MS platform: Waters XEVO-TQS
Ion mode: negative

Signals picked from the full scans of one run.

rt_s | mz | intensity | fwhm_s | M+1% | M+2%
485 | 403.449 | 6.2e7 | 10 | - | -
485 | 402.936 | 6.1e7 | 10 | - | -
485 | 402.872 | 5.7e7 | 10 | - | -
487 | 281.026 | 4.8e7 | 8 | - | -
487 | 281.154 | 4.7e7 | 8 | - | -
487 | 281.090 | 4.6e7 | 8 | - | -
487 | 281.218 | 4.3e7 | 8 | - | -
487 | 280.962 | 4.0e7 | 8 | - | -
487 | 280.898 | 3.6e7 | 8 | - | -
487 | 178.764 | 3.6e7 | 104 | - | -
487 | 281.474 | 3.4e7 | 8 | - | -
487 | 280.834 | 3.3e7 | 8 | - | -
487 | 280.770 | 3.2e7 | 10 | - | -
489 | 169.287 | 1.3e8 | 143 | - | -
489 | 178.828 | 4.0e7 | 100 | - | -
489 | 178.700 | 3.4e7 | 108 | - | -
489 | 178.956 | 3.4e7 | 110 | - | -
489 | 180.877 | 2.3e7 | 108 | - | -
489 | 180.813 | 2.2e7 | 92 | - | -
489 | 180.429 | 1.9e7 | 92 | - | -
491 | 178.572 | 4.0e7 | 80 | - | -
491 | 178.892 | 3.9e7 | 102 | - | -
491 | 178.636 | 3.7e7 | 94 | - | -
491 | 180.749 | 2.3e7 | 73 | - | -
491 | 180.685 | 2.2e7 | 90 | - | -
491 | 180.557 | 2.0e7 | 104 | - | -
493 | 179.084 | 3.3e7 | 96 | - | -
493 | 178.380 | 2.6e7 | 104 | - | -
493 | 180.941 | 2.3e7 | 94 | - | -
493 | 180.493 | 2.1e7 | 94 | - | -
496 | 179.148 | 2.4e7 | 110 | - | -
496 | 180.621 | 2.2e7 | 86 | - | -
496 | 181.005 | 2.1e7 | 92 | - | -
498 | 168.454 | 1.3e8 | 143 | - | -
498 | 448.715 | 2.7e7 | 59 | - | -
498 | 448.651 | 2.4e7 | 33 | - | -
498 | 448.587 | 1.9e7 | 31 | - | -
506 | 168.454 | 1.3e8 | 143 | - | -
506 | 448.779 | 3.4e7 | 59 | - | -
508 | 459.215 | 1.3e8 | 18 | - | -
508 | 459.279 | 1.3e8 | 18 | - | -
508 | 459.343 | 1.3e8 | 18 | - | -
508 | 459.407 | 1.3e8 | 18 | - | -
508 | 282.819 | 1.3e8 | 10 | - | -
508 | 459.151 | 1.3e8 | 18 | - | -
508 | 459.023 | 1.3e8 | 18 | - | -
508 | 458.959 | 1.3e8 | 18 | - | -
508 | 459.471 | 1.3e8 | 20 | - | -
508 | 459.535 | 1.3e8 | 18 | - | -
508 | 459.087 | 1.3e8 | 18 | - | -
508 | 458.895 | 1.2e8 | 18 | - | -
508 | 459.599 | 1.2e8 | 18 | - | -
508 | 282.755 | 1.2e8 | 10 | - | -
508 | 459.663 | 1.0e8 | 18 | - | -
508 | 458.830 | 9.9e7 | 18 | - | -
508 | 459.727 | 7.9e7 | 18 | - | -
508 | 460.367 | 7.4e7 | 10 | - | -
508 | 459.855 | 7.1e7 | 16 | - | -
508 | 460.303 | 6.8e7 | 12 | - | -
508 | 459.919 | 6.8e7 | 16 | - | -
508 | 460.047 | 6.7e7 | 10 | - | -
508 | 460.239 | 6.7e7 | 12 | - | -
508 | 460.175 | 6.6e7 | 16 | - | -
508 | 460.431 | 6.3e7 | 10 | - | -
508 | 460.495 | 6.3e7 | 10 | - | -
508 | 459.983 | 6.2e7 | 18 | - | -
508 | 458.766 | 6.0e7 | 18 | - | -
508 | 460.559 | 5.7e7 | 18 | - | -
508 | 282.691 | 5.3e7 | 10 | - | -
508 | 284.099 | 5.3e7 | 10 | - | -
508 | 460.623 | 4.2e7 | 16 | - | -
508 | 178.508 | 3.5e7 | 106 | - | -
508 | 134.642 | 2.9e7 | 12 | - | -
508 | 134.834 | 2.8e7 | 49 | - | -
508 | 134.962 | 2.5e7 | 49 | - | -
508 | 134.898 | 2.5e7 | 18 | - | -
508 | 132.657 | 2.3e7 | 31 | - | -
508 | 134.578 | 2.3e7 | 55 | - | -
508 | 132.721 | 2.3e7 | 33 | - | -
508 | 134.706 | 2.3e7 | 51 | - | -
508 | 350.882 | 2.3e7 | 10 | - | -
508 | 461.199 | 2.1e7 | 12 | - | -
508 | 181.069 | 2.0e7 | 116 | - | -
508 | 247.537 | 1.9e7 | 84 | - | -
508 | 134.450 | 1.9e7 | 16 | - | -
508 | 135.154 | 1.9e7 | 20 | - | -
508 | 247.665 | 1.8e7 | 77 | - | -
510 | 283.139 | 1.3e8 | 10 | - | -
510 | 283.075 | 1.3e8 | 10 | - | -
510 | 283.011 | 1.3e8 | 10 | - | -
510 | 283.203 | 1.3e8 | 10 | - | -
510 | 282.947 | 1.3e8 | 10 | - | -
510 | 282.883 | 1.3e8 | 10 | - | -
510 | 283.523 | 1.3e8 | 8 | - | -
510 | 283.459 | 1.3e8 | 10 | - | -
510 | 283.395 | 1.3e8 | 10 | - | -
510 | 283.331 | 1.3e8 | 10 | - | -
510 | 283.267 | 1.3e8 | 10 | - | -
510 | 283.587 | 1.3e8 | 8 | - | -
510 | 283.651 | 9.5e7 | 8 | - | -
